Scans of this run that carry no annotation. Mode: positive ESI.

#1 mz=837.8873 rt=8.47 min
data = [(81.0916, 3), (99.1065, 2), (117.1193, 4), (137.1395, 2), (173.1608, 3), (175.1747, 8), (233.2335, 2), (311.3728, 11), (312.3715, 4), (837.8850, 100)]

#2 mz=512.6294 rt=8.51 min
data = [(83.1072, 18), (95.1090, 31), (97.1277, 35), (99.0086, 21), (109.1285, 16), (123.1493, 25), (242.3056, 100), (243.3058, 17), (256.3224, 23), (288.3621, 25)]

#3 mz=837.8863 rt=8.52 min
data = [(108.1145, 3), (117.1187, 4), (175.1759, 4), (233.2343, 4), (283.3317, 1), (311.3713, 12), (312.3739, 6), (313.3802, 1), (833.9429, 1), (837.8856, 100)]

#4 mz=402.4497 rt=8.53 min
data = [(109.0896, 6), (121.0955, 4), (136.0847, 9), (137.0932, 33), (138.1029, 19), (150.1084, 4), (163.1182, 4), (177.1360, 30), (400.4714, 4), (402.4478, 100)]

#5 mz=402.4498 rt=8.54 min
data = [(108.0848, 5), (121.0927, 7), (136.0861, 21), (137.0945, 60), (138.1021, 30), (150.1052, 5), (159.1185, 4), (177.1343, 35), (191.1526, 4), (402.4485, 100)]

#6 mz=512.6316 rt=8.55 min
data = [(95.1098, 42), (97.1248, 24), (111.1422, 28), (142.0635, 27), (155.1218, 24), (283.2419, 25), (288.3615, 100), (493.6020, 40), (494.5285, 44), (509.6009, 26)]

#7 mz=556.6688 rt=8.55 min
data = [(83.1055, 15), (268.3312, 44), (282.3499, 100), (300.3643, 33), (518.6254, 23), (520.6414, 20), (536.6367, 20), (538.6530, 95), (539.6580, 34), (556.6629, 39)]

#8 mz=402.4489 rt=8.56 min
data = [(109.0920, 4), (121.0958, 3), (136.0849, 12), (137.0934, 35), (138.1013, 12), (150.1051, 3), (163.1156, 3), (177.1352, 22), (178.1371, 3), (402.4496, 100)]

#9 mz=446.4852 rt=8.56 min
data = [(164.1241, 13), (165.1312, 23), (175.1188, 13), (176.1267, 18), (189.1371, 15), (203.1568, 13), (204.1629, 16), (217.1727, 13), (428.4706, 100), (429.4748, 30)]

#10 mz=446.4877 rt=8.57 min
data = [(161.1013, 14), (165.1340, 37), (177.1371, 13), (179.1145, 16), (189.1362, 18), (203.1586, 24), (217.1776, 15), (428.4739, 100), (429.4824, 23), (446.4885, 21)]

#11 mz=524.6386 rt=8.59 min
data = [(79.0761, 17), (81.0915, 20), (82.0849, 28), (99.0099, 78), (109.1299, 33), (236.2967, 100), (237.3008, 39), (254.3104, 22), (268.3367, 27), (282.3497, 87)]

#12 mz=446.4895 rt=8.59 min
data = [(139.1087, 21), (151.1125, 16), (165.1326, 42), (176.1302, 15), (188.1322, 13), (203.1574, 19), (217.1784, 18), (428.4724, 100), (429.4798, 28), (446.4869, 21)]

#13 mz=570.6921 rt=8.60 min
data = [(95.1110, 3), (109.1288, 4), (268.3317, 5), (534.6632, 15), (535.6643, 6), (550.6599, 4), (552.6771, 100), (553.6810, 40), (554.6844, 6), (570.6913, 65)]

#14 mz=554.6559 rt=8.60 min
data = [(81.0913, 21), (121.1312, 19), (205.2099, 36), (268.3306, 18), (282.3504, 100), (283.3549, 19), (518.6306, 35), (519.6265, 16), (536.6388, 54), (551.5618, 16)]

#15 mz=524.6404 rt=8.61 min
data = [(99.0100, 82), (135.1510, 19), (211.2617, 16), (236.2949, 100), (237.2983, 14), (254.3098, 22), (282.3541, 56), (283.3349, 15), (283.3541, 19), (503.6116, 11)]

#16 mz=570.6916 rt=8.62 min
data = [(95.1103, 4), (109.1290, 3), (268.3319, 4), (534.6611, 13), (535.6649, 7), (550.6655, 5), (552.6772, 100), (553.6800, 34), (554.6840, 6), (570.6921, 64)]

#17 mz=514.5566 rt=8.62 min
data = [(95.1106, 4), (97.1252, 3), (107.1136, 4), (121.1314, 3), (135.1535, 3), (157.1438, 3), (468.5414, 16), (469.5426, 3), (496.5416, 4), (514.5587, 100)]

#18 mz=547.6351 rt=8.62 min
data = [(89.0831, 100), (109.1312, 11), (133.1199, 95), (151.1353, 14), (177.1569, 42), (195.1740, 14), (205.2086, 11), (239.2126, 49), (311.3734, 15), (547.6356, 24)]

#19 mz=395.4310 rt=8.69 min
data = [(83.1084, 4), (97.0904, 8), (125.1656, 9), (145.1373, 4), (152.1001, 4), (159.1569, 4), (161.1749, 4), (185.1810, 4), (393.3124, 5), (395.4324, 100)]

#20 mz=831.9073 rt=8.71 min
data = [(283.3356, 79), (284.3396, 14), (311.3740, 100), (312.3779, 21)]

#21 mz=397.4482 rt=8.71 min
data = [(81.0908, 8), (83.1076, 22), (97.0892, 19), (109.0905, 16), (125.1651, 16), (131.1201, 5), (147.1566, 4), (271.2825, 5), (395.4289, 58), (397.4488, 100)]

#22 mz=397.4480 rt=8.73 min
data = [(79.0745, 6), (81.0913, 8), (83.1088, 8), (97.0898, 25), (107.1146, 7), (109.0939, 28), (125.1632, 28), (145.1400, 5), (395.4312, 48), (397.4483, 100)]

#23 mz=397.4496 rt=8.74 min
data = [(83.1085, 5), (97.0898, 10), (109.0942, 7), (123.1105, 8), (125.1639, 16), (157.1370, 5), (163.1895, 5), (327.3497, 4), (395.4330, 17), (397.4501, 100)]

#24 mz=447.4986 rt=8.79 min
data = [(83.1087, 15), (107.1130, 15), (135.1150, 42), (163.1158, 26), (165.1332, 100), (181.1306, 18), (401.4788, 13), (429.4856, 75), (430.4875, 20), (447.4963, 68)]

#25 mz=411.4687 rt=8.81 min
data = [(83.1075, 7), (97.0897, 18), (97.1272, 5), (109.0933, 24), (109.1301, 4), (133.1352, 5), (203.2330, 4), (313.3332, 8), (409.4531, 11), (411.4686, 100)]

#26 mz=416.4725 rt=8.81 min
data = [(122.1036, 4), (123.1117, 7), (135.1153, 6), (150.1067, 10), (151.1144, 61), (152.1202, 9), (177.1364, 5), (191.1560, 12), (414.4810, 6), (416.4727, 100)]

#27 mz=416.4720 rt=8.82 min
data = [(122.1053, 2), (123.1121, 4), (150.1061, 11), (151.1145, 50), (152.1191, 4), (164.1248, 2), (177.1372, 3), (191.1552, 9), (205.1786, 3), (416.4720, 100)]

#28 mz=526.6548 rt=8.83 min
data = [(81.0916, 10), (83.1070, 6), (85.1216, 6), (95.1114, 19), (97.1262, 15), (98.1245, 6), (99.0108, 11), (111.1455, 6), (123.1475, 6), (526.6555, 100)]

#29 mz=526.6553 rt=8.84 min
data = [(81.0921, 26), (88.0971, 8), (95.1110, 17), (97.1271, 17), (109.1281, 17), (111.1439, 7), (123.1490, 7), (274.3428, 8), (482.5561, 16), (526.6552, 100)]

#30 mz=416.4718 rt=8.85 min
data = [(122.1046, 4), (123.1116, 4), (135.1171, 2), (150.1059, 11), (151.1143, 63), (152.1205, 8), (177.1379, 4), (191.1559, 13), (205.1751, 3), (416.4718, 100)]

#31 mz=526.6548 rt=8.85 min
data = [(81.0896, 8), (95.1110, 15), (97.1270, 15), (99.0121, 6), (109.1315, 6), (123.1484, 17), (482.5605, 7), (523.5544, 11), (524.6500, 7), (526.6528, 100)]

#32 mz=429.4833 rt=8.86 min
data = [(121.1327, 11), (149.1348, 14), (163.1518, 19), (165.1332, 100), (175.1569, 11), (177.1372, 23), (191.1549, 20), (201.1773, 10), (427.5042, 15), (429.4836, 99)]

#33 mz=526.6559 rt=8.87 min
data = [(81.0922, 13), (83.1075, 11), (95.1118, 14), (99.0114, 5), (109.1308, 7), (274.3420, 4), (511.6600, 4), (523.6316, 4), (524.6518, 4), (526.6548, 100)]

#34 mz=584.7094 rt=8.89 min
data = [(83.1069, 9), (95.1111, 13), (524.6391, 55), (525.6408, 16), (548.6813, 19), (564.6772, 14), (566.6940, 100), (567.6968, 35), (568.6974, 9), (584.7117, 67)]

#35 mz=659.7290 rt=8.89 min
data = [(95.1117, 27), (121.1322, 26), (135.1520, 30), (149.1729, 31), (265.3205, 30), (283.3348, 99), (299.3332, 35), (341.3701, 22), (359.3853, 100), (360.3918, 30)]

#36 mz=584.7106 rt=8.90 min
data = [(95.1108, 6), (286.3451, 7), (524.6390, 33), (525.6423, 8), (548.6808, 19), (549.6925, 7), (564.6857, 9), (566.6975, 100), (567.6984, 33), (584.7131, 74)]

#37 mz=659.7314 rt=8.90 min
data = [(95.1108, 22), (121.1322, 33), (135.1528, 32), (149.1711, 30), (265.3233, 30), (283.3352, 78), (284.3415, 31), (299.3369, 77), (359.3874, 100), (360.3884, 25)]

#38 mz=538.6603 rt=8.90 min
data = [(82.0887, 11), (95.1070, 9), (119.1165, 8), (171.1599, 6), (250.3147, 25), (268.3327, 10), (282.3511, 31), (288.0780, 7), (520.6439, 100), (521.6492, 20)]

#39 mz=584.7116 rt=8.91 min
data = [(268.3304, 6), (286.3462, 5), (524.6377, 10), (525.6414, 4), (548.6833, 14), (549.6865, 5), (566.6981, 100), (567.7010, 34), (568.7075, 6), (584.7123, 71)]

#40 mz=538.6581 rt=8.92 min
data = [(82.0880, 15), (95.1110, 11), (133.1342, 10), (250.3164, 18), (268.3284, 9), (282.3527, 52), (283.3562, 10), (520.6438, 100), (521.6392, 32), (522.6505, 7)]

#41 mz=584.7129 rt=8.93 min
data = [(81.0917, 5), (95.1104, 8), (268.3346, 6), (286.3481, 5), (524.6415, 6), (548.6816, 16), (566.6968, 100), (567.6996, 33), (568.7026, 5), (584.7130, 73)]

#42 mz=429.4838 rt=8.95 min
data = [(149.1335, 7), (163.1528, 12), (165.1334, 79), (166.1382, 6), (177.1371, 11), (191.1550, 8), (205.1745, 9), (219.1932, 6), (427.5046, 6), (429.4836, 100)]

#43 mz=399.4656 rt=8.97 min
data = [(81.0906, 3), (95.1114, 5), (97.0905, 27), (97.1262, 3), (109.0927, 36), (135.1515, 4), (163.1549, 3), (381.4528, 7), (397.4526, 5), (399.4649, 100)]

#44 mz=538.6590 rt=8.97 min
data = [(82.0859, 9), (83.1069, 7), (109.1304, 6), (236.2999, 14), (282.3528, 52), (283.3561, 13), (520.6437, 100), (521.6434, 27), (522.6570, 8), (538.6626, 7)]

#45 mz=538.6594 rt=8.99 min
data = [(81.0918, 4), (82.0878, 12), (135.1523, 6), (236.2969, 8), (282.3510, 47), (283.3522, 11), (520.6434, 100), (521.6464, 32), (522.6508, 6), (538.6553, 7)]

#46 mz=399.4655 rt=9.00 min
data = [(81.0915, 2), (83.0713, 2), (95.1112, 2), (97.0900, 21), (109.0930, 27), (121.1332, 1), (123.1108, 4), (255.2771, 1), (381.4468, 5), (399.4650, 100)]

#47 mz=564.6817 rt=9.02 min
data = [(81.0897, 17), (95.1095, 10), (121.1330, 10), (123.1502, 12), (177.2070, 11), (282.3493, 42), (528.6547, 25), (546.6669, 100), (547.6673, 18), (550.6582, 13)]

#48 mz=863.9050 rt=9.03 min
data = [(227.2598, 11), (255.2980, 99), (256.3018, 14), (257.3027, 4), (283.3362, 100), (284.3397, 20), (311.3737, 10), (445.3182, 3), (460.3427, 3), (533.3929, 3)]

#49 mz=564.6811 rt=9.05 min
data = [(93.0928, 15), (95.1109, 17), (262.3201, 78), (263.3268, 14), (280.3388, 30), (282.3513, 64), (299.3741, 15), (528.6453, 29), (546.6636, 100), (547.6735, 32)]

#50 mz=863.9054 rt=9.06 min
data = [(227.2595, 29), (255.2979, 100), (256.3018, 18), (283.3369, 99), (284.3406, 20), (311.3755, 26), (312.3802, 4), (445.3173, 3), (459.3364, 3), (533.3941, 3)]

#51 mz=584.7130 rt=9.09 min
data = [(83.1081, 12), (95.1102, 13), (282.3503, 13), (300.3663, 16), (546.6663, 21), (548.6803, 28), (564.6801, 18), (566.6962, 100), (567.7001, 47), (584.7120, 93)]

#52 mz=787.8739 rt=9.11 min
data = [(283.3367, 100), (284.3398, 16), (285.3391, 4), (311.3756, 100), (312.3772, 15)]

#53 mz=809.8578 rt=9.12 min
data = [(283.3363, 1), (284.3407, 2), (311.3734, 2), (312.3790, 1), (805.9003, 1), (809.8585, 100)]

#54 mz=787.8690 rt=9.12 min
data = [(283.3369, 100), (284.3406, 16), (311.3754, 94), (312.3806, 20)]

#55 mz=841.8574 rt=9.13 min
data = [(255.2982, 3), (256.3002, 3), (283.3371, 4), (284.3381, 3), (311.3757, 1), (682.8133, 2), (837.8973, 9), (838.8975, 6), (839.9045, 1), (841.8570, 100)]

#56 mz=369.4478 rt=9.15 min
data = [(81.0914, 17), (83.1080, 8), (109.1286, 14), (121.1328, 9), (135.1545, 14), (147.1559, 23), (161.1750, 23), (175.1945, 12), (259.3072, 7), (369.4475, 100)]

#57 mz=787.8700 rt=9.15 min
data = [(283.3365, 96), (284.3395, 20), (285.3434, 2), (311.3757, 100), (312.3774, 17), (313.3815, 3)]

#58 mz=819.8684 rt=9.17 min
data = [(227.2600, 26), (228.2646, 5), (255.2979, 100), (256.3003, 18), (282.3539, 4), (283.3363, 99), (284.3399, 25), (311.3760, 33), (312.3779, 4), (656.7864, 5)]

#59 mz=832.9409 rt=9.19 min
data = [(227.2604, 5), (255.2968, 20), (283.3377, 33), (284.3435, 6), (309.3604, 11), (311.3743, 52), (312.3788, 9), (325.3586, 8), (668.7847, 4), (832.9410, 100)]

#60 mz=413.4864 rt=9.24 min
data = [(79.0758, 4), (81.0904, 5), (97.0910, 21), (109.0935, 31), (109.1304, 4), (121.1322, 3), (123.1133, 5), (395.4681, 5), (411.4691, 15), (413.4857, 100)]

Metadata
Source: Homo sapiens
Acquired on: maXis
Study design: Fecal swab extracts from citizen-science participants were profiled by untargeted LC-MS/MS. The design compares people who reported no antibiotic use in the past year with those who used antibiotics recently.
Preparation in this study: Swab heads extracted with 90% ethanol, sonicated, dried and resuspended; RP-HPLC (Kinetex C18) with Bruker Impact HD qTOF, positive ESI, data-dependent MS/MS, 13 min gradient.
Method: RP C18 LC-MS/MS positive, maXis qTOF
Material: feces (swab extract)
Extract: 90% ethanol
Dataset: AMG 500 antibiotics 09222016
Keywords: Fecal, American Gut, antibiotic
MassIVE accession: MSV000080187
